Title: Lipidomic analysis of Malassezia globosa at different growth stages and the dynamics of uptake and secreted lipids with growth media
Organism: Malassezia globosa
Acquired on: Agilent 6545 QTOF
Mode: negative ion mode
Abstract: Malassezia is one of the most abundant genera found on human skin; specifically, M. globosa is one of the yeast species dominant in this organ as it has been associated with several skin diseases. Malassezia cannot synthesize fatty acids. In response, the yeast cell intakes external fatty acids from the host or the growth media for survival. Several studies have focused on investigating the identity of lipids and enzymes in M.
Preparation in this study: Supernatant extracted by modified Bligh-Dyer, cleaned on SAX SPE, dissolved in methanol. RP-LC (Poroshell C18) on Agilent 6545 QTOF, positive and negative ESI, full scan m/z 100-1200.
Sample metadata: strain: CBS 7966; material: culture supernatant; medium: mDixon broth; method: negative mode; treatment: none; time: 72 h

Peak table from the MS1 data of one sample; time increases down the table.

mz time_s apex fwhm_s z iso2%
532.318 1126 1.4e3 3 - -
559.327 1126 1.2e3 8 - -
747.619 1126 1.0e3 54 - -
128.001 1126 1.1e3 4 - -
186.007 1127 1.7e3 5 - -
204.997 1127 1.1e3 5 - -
1378.321 1127 1.1e3 5 - -
1375.323 1127 1.3e3 5 1 -
593.131 1127 1.2e3 4 - -
233.009 1128 1.8e3 8 - -
161.004 1128 1.2e3 6 - -
543.319 1128 1.1e3 14 - -
559.312 1128 1.0e3 4 - -
542.320 1128 1.0e3 8 - -
115.001 1128 9.3e2 2 - -
187.003 1128 1.8e3 5 - -
232.013 1128 1.7e3 7 - -
202.999 1129 9.8e2 6 - -
457.299 1129 1.4e3 3 - -
190.019 1130 2.4e3 1 - -
297.154 1131 9.6e2 16 - -
713.622 1131 9.4e2 10 1 -
1346.274 1132 1.9e3 5 1 -
1277.283 1132 1.0e3 2 - -
1345.275 1132 1.3e3 7 - -
297.048 1132 1.2e3 4 - -
1348.272 1133 1.3e3 4 1 -
309.175 1134 1.1e3 9 - -
147.064 1135 1.0e3 4 - -
1027.869 1135 1.1e3 21 1 -
216.016 1136 9.5e2 7 - -
461.330 1137 1.3e3 14 - -
1013.881 1137 1.1e3 5 - -
429.285 1137 9.3e2 2 - -
186.957 1137 1.1e3 3 - -
762.604 1137 1.1e3 9 - -
118.001 1139 1.1e3 7 - -
221.024 1140 9.5e2 9 - -
248.025 1141 9.6e2 14 - -
173.006 1142 9.5e2 4 - -
193.011 1143 1.1e3 5 - -
559.328 1143 1.3e3 12 - -
207.011 1144 1.4e3 5 - -
174.007 1145 2.1e3 6 - -
284.268 1146 1.2e3 7 - -
157.012 1147 1.8e3 4 - -
326.189 1147 1.2e3 4 - -
248.972 1148 1.1e3 11 - -
294.183 1149 9.8e2 5 - -
147.009 1149 2.2e3 17 - -
529.324 1149 9.4e2 26 - -
461.330 1150 1.4e3 9 - -
216.015 1150 1.4e3 3 - -
1310.125 1150 1.2e3 6 - -
175.874 1150 1.1e3 17 - -
175.021 1150 1.0e3 7 - -
118.997 1150 1.5e3 2 - -
202.019 1152 2.3e3 24 - -
1311.129 1152 1.4e3 5 - -
459.316 1152 1.9e3 52 - -
429.304 1152 1.6e3 33 - -
134.865 1153 1.1e3 9 - -
223.029 1153 2.3e3 7 - -
503.321 1154 1.2e3 29 - -
249.021 1154 1.1e3 28 - -
248.024 1154 1.0e3 3 - -
490.316 1154 1.0e3 10 - -
502.324 1154 9.5e2 17 - -
265.149 1155 1.3e3 4 - -
172.830 1155 1.1e3 23 - -
174.024 1156 1.1e3 13 - -
501.307 1156 1.1e3 5 - -
257.938 1156 1.2e3 3 - -
145.049 1157 1.7e3 1 - -
219.049 1157 1.4e3 26 - -
173.008 1157 1.2e3 3 - -
460.334 1157 1.1e3 7 - -
104.001 1158 1.2e3 2 - -
559.336 1158 9.5e2 4 - -
177.017 1158 9.4e2 2 - -
132.013 1159 1.6e3 12 - -
558.332 1159 1.2e3 16 - -
128.999 1159 1.3e3 12 - -
429.285 1160 9.4e2 3 - -
157.014 1161 2.2e3 23 - -
461.331 1161 1.0e3 7 - -
501.320 1161 1.1e3 3 - -
168.836 1161 1.0e3 6 - -
248.970 1161 1.3e3 4 - -
177.001 1162 1.1e3 10 - -
462.313 1162 1.4e3 33 - -
163.004 1162 1.4e3 2 - -
381.233 1162 1.1e3 11 - -
161.005 1163 1.4e3 7 - -
532.327 1163 9.4e2 3 - -
297.154 1163 9.9e2 2 - -
193.011 1164 1.0e3 5 - -
247.062 1165 1.1e3 22 - -
160.009 1165 9.4e2 4 - -
206.014 1166 1.2e3 8 - -
192.015 1166 9.3e2 3 - -
560.331 1166 9.4e2 14 - -
416.326 1168 2.1e3 3 - -
335.014 1168 1.0e3 4 - -
189.023 1168 9.3e2 7 - -
825.629 1168 1.3e3 11 - -
472.315 1169 1.2e3 9 - -
769.621 1169 9.6e2 28 - -
593.131 1169 1.3e3 5 - -
712.581 1169 1.2e3 4 - -
201.023 1169 9.6e2 5 - -
784.567 1170 2.0e3 5 1 -
811.578 1170 1.0e3 6 1 44
782.568 1170 2.2e3 5 - -
246.065 1170 9.4e2 10 - -
532.320 1170 1.2e3 26 - -
174.024 1170 9.4e2 9 - -
104.997 1171 2.3e3 11 - -
518.325 1171 1.0e3 3 - -
177.001 1171 1.0e3 11 - -
219.029 1172 1.1e3 5 - -
146.012 1172 1.7e3 3 - -
558.332 1172 9.5e2 9 - -
490.320 1173 1.1e3 16 - -
501.323 1173 1.1e3 9 - -
458.317 1173 9.6e2 12 - -
173.007 1174 1.0e3 2 - -
530.321 1174 2.4e3 23 - -
559.328 1174 1.3e3 27 - -
533.315 1174 9.6e2 11 - -
557.370 1174 1.1e3 14 - -
558.334 1175 1.3e3 3 - -
220.028 1175 9.7e2 10 - -
113.003 1176 1.8e3 4 - -
1449.340 1176 9.3e2 6 - -
461.330 1176 1.2e3 12 - -
186.956 1176 1.1e3 16 - -
413.307 1176 9.7e2 6 1 -
216.016 1177 9.8e2 8 - -
558.330 1177 9.6e2 5 - -
418.325 1178 1.2e3 5 - -
1450.342 1178 9.6e2 4 - -
146.012 1178 1.7e3 7 - -
139.007 1178 1.6e3 17 - -
235.023 1179 1.1e3 3 - -
501.307 1179 9.3e2 11 - -
249.022 1180 9.9e2 10 - -
102.005 1180 1.3e3 12 - -
453.292 1180 1.2e3 6 - -
162.007 1181 1.1e3 3 - -
281.250 1181 9.9e2 3 - -
1305.297 1182 1.0e3 5 1 -
204.997 1183 2.2e3 5 - -
1307.298 1183 1.4e3 6 1 65
1419.293 1183 2.0e3 5 1 -
291.051 1183 1.1e3 7 - -
232.013 1183 2.0e3 7 - -
186.007 1184 2.1e3 6 - -
415.310 1184 1.5e3 7 - -
290.055 1184 1.1e3 6 - -
297.048 1184 9.4e2 10 - -
233.009 1184 1.8e3 22 - -
457.300 1184 1.4e3 7 - -
204.001 1184 1.2e3 6 - -
185.010 1184 9.9e2 5 - -
157.012 1185 1.3e3 3 - -
490.320 1185 9.5e2 9 - -
246.065 1185 9.3e2 4 - -
128.998 1185 1.2e3 3 - -
115.001 1185 9.6e2 12 - -
447.314 1186 1.1e3 8 - -
104.001 1187 1.0e3 7 - -
543.318 1187 1.2e3 22 - -
694.638 1188 1.3e3 4 1 -
105.017 1188 1.2e3 4 - -
132.868 1188 1.0e3 11 - -
415.322 1189 1.3e3 4 - -
219.029 1190 9.5e2 8 - -
219.026 1193 1.1e3 3 - -
128.998 1194 1.3e3 4 - -
149.004 1194 1.2e3 2 - -
529.320 1194 9.6e2 12 - -
235.024 1195 1.1e3 6 - -
223.029 1195 1.9e3 13 - -
163.004 1196 1.5e3 2 - -
240.061 1196 9.7e2 6 - -
313.079 1196 2.2e3 5 1 -
216.016 1196 1.1e3 5 - -
297.048 1196 9.8e2 12 - -
157.014 1198 2.1e3 6 - -
218.053 1199 1.1e3 12 - -
104.997 1200 2.2e3 3 - -
148.007 1200 1.0e3 4 - -
161.005 1200 9.5e2 5 - -
249.021 1200 1.2e3 8 - -
607.457 1200 9.8e2 4 - -
462.314 1200 1.4e3 4 - -
162.007 1202 1.6e3 2 - -
490.318 1203 1.0e3 17 - -
340.204 1204 1.1e3 5 - -
